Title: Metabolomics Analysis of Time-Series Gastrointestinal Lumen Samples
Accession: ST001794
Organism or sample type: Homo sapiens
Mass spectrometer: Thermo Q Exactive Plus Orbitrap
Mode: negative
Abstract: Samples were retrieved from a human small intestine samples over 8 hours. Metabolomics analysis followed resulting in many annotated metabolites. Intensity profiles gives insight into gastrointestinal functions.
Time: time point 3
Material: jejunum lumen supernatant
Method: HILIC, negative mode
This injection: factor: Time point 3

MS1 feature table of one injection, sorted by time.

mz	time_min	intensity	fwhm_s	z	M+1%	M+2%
232.9300	6.16	1.6e5	36	1	24	-
560.3436	6.16	9.9e4	2	1	38	-
165.0178	6.16	9.2e4	34	-	-	-
603.3494	6.16	7.4e4	2	1	37	-
421.1867	6.18	3.4e5	3	1	29	5
457.3016	6.18	9.5e4	2	1	26	-
528.2620	6.19	4.7e5	2	1	28	4
363.1636	6.19	1.7e5	2	2	33	-
480.2949	6.19	1.4e5	3	1	33	-
140.9844	6.19	1.2e5	3	-	-	-
263.6274	6.19	7.5e4	2	2	20	-
279.1470	6.20	5.0e5	4	1	13	35
112.9840	6.20	3.8e5	3	-	-	-
116.9269	6.20	3.6e5	2	-	-	-
495.2946	6.20	1.6e5	2	1	38	-
384.0980	6.20	1.3e5	4	1	22	-
487.3485	6.20	3.6e5	2	1	22	-
61.9868	6.20	2.9e5	4	-	-	-
376.2228	6.20	2.1e5	2	1	19	-
311.1578	6.20	1.4e5	3	1	15	-
60.7922	6.20	1.2e5	4	-	-	-
140.9844	6.20	1.1e5	2	-	-	-
412.1994	6.20	8.0e4	2	-	-	-
100.9320	6.21	3.0e5	8	-	-	-
227.1025	6.21	2.8e5	2	1	13	-
229.9361	6.21	8.0e4	36	-	-	-
328.1608	6.22	4.1e5	2	2	40	-
116.0743	6.22	2.1e5	1	-	-	-
572.3247	6.22	9.2e4	5	-	-	-
532.2884	6.22	1.3e5	2	-	-	-
75.0071	6.22	7.6e4	8	-	-	-
433.2441	6.23	3.2e5	2	-	-	-
605.2270	6.23	1.4e5	2	-	-	-
652.3328	6.24	5.5e5	2	1	42	-
191.0182	6.24	1.4e5	2	-	-	-
182.9954	6.24	9.1e4	2	-	-	-
467.0659	6.25	3.0e5	2	-	-	-
564.2257	6.25	2.7e5	3	1	46	-
500.2767	6.25	2.3e5	3	1	32	-
527.2947	6.25	1.3e5	3	-	-	-
461.5550	6.25	1.9e5	2	-	-	-
116.3282	6.26	5.3e5	3	-	-	-
116.5763	6.26	2.0e5	3	-	-	-
287.6106	6.28	1.7e5	2	-	-	-
262.6193	6.28	1.6e5	3	-	-	-
122.0845	6.28	2.0e5	2	-	-	-
446.2889	6.28	1.8e5	3	-	-	-
129.0721	6.29	1.5e5	2	-	-	-
514.0601	6.29	5.8e5	3	1	30	-
128.8243	6.29	3.7e5	2	-	-	-
526.2465	6.29	2.8e5	3	-	-	-
496.2722	6.29	1.3e5	3	-	-	-
129.0697	6.29	1.0e5	2	-	-	-
514.4839	6.30	3.9e5	3	-	-	-
572.3252	6.30	1.0e5	2	-	-	-
477.2702	6.31	6.2e5	2	1	33	-
65.0129	6.31	2.7e5	7	-	-	-
464.3498	6.31	1.1e5	3	-	-	-
132.8662	6.31	4.6e5	2	-	-	-
589.1645	6.31	1.7e5	2	1	25	47
195.8095	6.31	1.6e5	1	-	-	-
169.8324	6.31	1.2e5	2	-	-	-
167.8352	6.31	1.1e5	1	-	-	-
582.2702	6.31	8.9e4	2	-	-	-
262.0686	6.31	8.5e4	1	-	-	-
171.8300	6.31	8.3e4	1	-	-	-
162.8375	6.32	6.2e5	2	-	-	-
197.8065	6.32	1.8e5	2	-	-	-
199.8036	6.32	1.1e5	2	-	-	-
448.3054	6.33	3.4e5	26	-	-	-
328.2230	6.33	9.1e4	2	-	-	-
618.3487	6.33	1.5e5	2	1	34	-
288.6185	6.33	1.1e5	2	2	36	-
287.6106	6.34	3.3e5	2	2	32	-
500.2767	6.34	1.6e5	6	1	32	41
532.2874	6.34	1.4e5	3	1	27	-
564.2250	6.34	9.7e4	6	1	37	-
116.9269	6.34	1.8e5	5	-	-	-
527.2956	6.34	1.0e5	3	-	-	-
512.2667	6.35	4.5e5	2	1	31	-
328.1608	6.35	8.3e4	2	2	34	-
112.9839	6.35	2.5e5	4	-	-	-
316.1655	6.36	1.2e5	3	1	19	-
667.3441	6.36	1.1e5	2	1	40	9
255.8211	6.36	2.3e5	4	-	-	-
197.8065	6.36	2.0e5	2	-	-	-
479.2281	6.36	9.9e4	2	1	30	-
199.8036	6.36	9.3e4	2	-	-	-
184.0792	6.37	1.9e5	2	1	11	-
550.2438	6.37	1.2e5	4	-	-	-
531.2611	6.37	1.1e5	2	1	20	-
528.7629	6.37	8.5e4	2	-	-	-
431.2284	6.37	2.4e5	7	-	-	-
257.8181	6.37	2.1e5	4	-	-	-
195.8094	6.37	1.4e5	2	-	-	-
132.0652	6.37	1.0e5	2	-	-	-
259.8151	6.37	9.0e4	3	-	-	-
462.2847	6.38	4.4e5	2	1	28	-
425.2755	6.40	2.6e5	3	1	23	-
65.0129	6.40	1.7e5	3	-	-	-
61.9868	6.40	1.7e5	2	-	-	-
542.3541	6.40	7.5e4	2	1	34	-
267.0725	6.41	3.5e5	3	1	11	-
387.2025	6.41	1.1e5	2	1	21	-
449.3088	6.41	1.0e5	21	-	-	-
288.6088	6.41	9.2e4	3	2	33	-
392.2178	6.41	1.3e5	2	1	23	-
132.8662	6.42	6.3e5	13	-	-	-
115.9190	6.42	1.6e5	6	-	-	-
140.9844	6.42	1.0e5	7	-	-	-
146.9370	6.43	1.2e5	30	-	-	-
87.0071	6.43	8.1e4	15	-	-	-
500.2663	6.43	4.3e5	2	1	25	-
116.9269	6.43	4.2e5	4	-	-	-
61.9868	6.43	2.7e5	3	-	-	-
140.9844	6.43	1.3e5	6	-	-	-
519.0763	6.43	1.2e5	2	1	24	-
297.1033	6.44	1.8e5	3	1	12	37
65.0129	6.44	1.5e5	2	-	-	-
522.2375	6.45	4.7e5	2	1	27	-
385.2444	6.45	2.5e5	3	1	22	-
421.2210	6.45	1.4e5	2	1	17	26
255.8211	6.47	3.8e5	2	-	-	-
164.8346	6.47	3.8e5	4	1	3	-
257.8182	6.47	3.7e5	2	-	-	-
100.9320	6.47	2.8e5	9	-	-	-
289.6165	6.47	2.4e5	2	2	35	-
600.2267	6.47	2.2e5	2	1	34	-
197.8065	6.47	1.9e5	2	-	-	-
498.2876	6.47	1.9e5	3	1	28	-
195.8095	6.47	1.4e5	2	-	-	-
259.8152	6.47	1.3e5	2	-	-	-
636.2979	6.47	1.2e5	3	1	32	12
199.8036	6.47	9.3e4	2	-	-	-
169.8325	6.47	1.0e5	3	-	-	-
462.2847	6.47	2.5e5	3	1	28	-
116.9269	6.48	4.6e5	2	-	-	-
530.2777	6.48	2.0e5	2	1	34	-
190.9270	6.48	1.3e5	30	-	-	-
524.2976	6.48	8.7e4	2	-	-	-
621.3059	6.49	3.4e5	2	1	32	-
116.0238	6.49	8.7e4	12	-	-	-
65.0129	6.50	1.4e5	3	-	-	-
157.0351	6.50	8.0e4	23	-	-	-
116.9269	6.50	5.0e5	1	-	-	-
115.9191	6.50	1.6e5	8	-	-	-
467.2633	6.51	1.8e5	2	1	33	-
384.1682	6.52	2.9e5	4	1	23	34
435.2364	6.52	1.2e5	4	1	21	42
116.9269	6.53	4.7e5	2	-	-	-
140.9844	6.53	1.1e5	2	-	-	-
399.2598	6.53	2.6e5	4	1	22	-
548.3073	6.53	2.3e5	2	1	26	7
462.1755	6.54	9.6e4	2	1	24	-
536.2838	6.54	7.7e4	2	1	32	32
187.9404	6.55	5.3e5	30	-	-	-
334.1220	6.55	3.1e5	2	1	16	-
619.3444	6.55	1.9e5	2	1	40	10
229.9360	6.55	9.3e4	30	-	-	-
367.1020	6.55	8.3e4	22	-	-	-
65.0129	6.56	1.6e5	9	-	-	-
115.9191	6.56	1.5e5	2	-	-	-
553.3004	6.57	1.6e5	2	1	29	-
443.1545	6.57	1.1e5	2	1	19	-
164.8346	6.57	2.4e5	5	-	-	-
522.2819	6.57	1.7e5	2	1	29	-
87.0072	6.57	8.4e4	7	-	-	-
302.1499	6.58	5.6e5	3	1	18	2
115.9191	6.58	1.5e5	1	-	-	-
435.1870	6.59	1.5e5	2	1	20	-
61.9868	6.59	3.4e5	21	-	-	-
164.8346	6.59	2.7e5	2	1	3	-
565.3002	6.60	4.2e5	2	1	35	9
75.0072	6.60	7.6e4	6	-	-	-
165.0178	6.61	9.1e4	26	-	-	-
132.8662	6.61	6.1e5	9	-	-	-
134.8636	6.61	4.8e5	34	-	-	-
451.1972	6.61	2.0e5	2	1	25	-
496.2666	6.61	1.3e5	2	1	23	-
363.1637	6.62	8.3e4	3	2	38	-
229.0799	6.63	8.2e4	2	2	28	-
611.3784	6.63	3.4e5	3	1	38	7
344.2178	6.63	1.3e5	2	1	16	-
380.1945	6.63	1.1e5	2	1	20	35
189.0291	6.63	9.2e4	2	-	-	-
574.3229	6.64	3.1e5	2	1	30	6
599.3186	6.64	2.2e5	2	1	25	6
140.9845	6.64	1.2e5	16	-	-	-
116.9269	6.65	5.4e5	7	-	-	-
100.9320	6.65	3.1e5	18	-	-	-
457.0807	6.65	2.1e5	2	1	14	-
97.0027	6.65	1.2e5	1	-	-	-
392.2178	6.65	1.2e5	2	1	26	-
229.0333	6.65	9.6e4	3	-	-	-
440.2499	6.65	9.3e4	4	1	22	-
94.9790	6.65	9.1e4	26	-	-	-
142.0242	6.66	3.3e5	4	1	5	10
140.0085	6.66	2.2e5	4	1	5	-
65.0129	6.66	1.5e5	3	-	-	-
530.2778	6.66	8.6e4	2	1	33	-
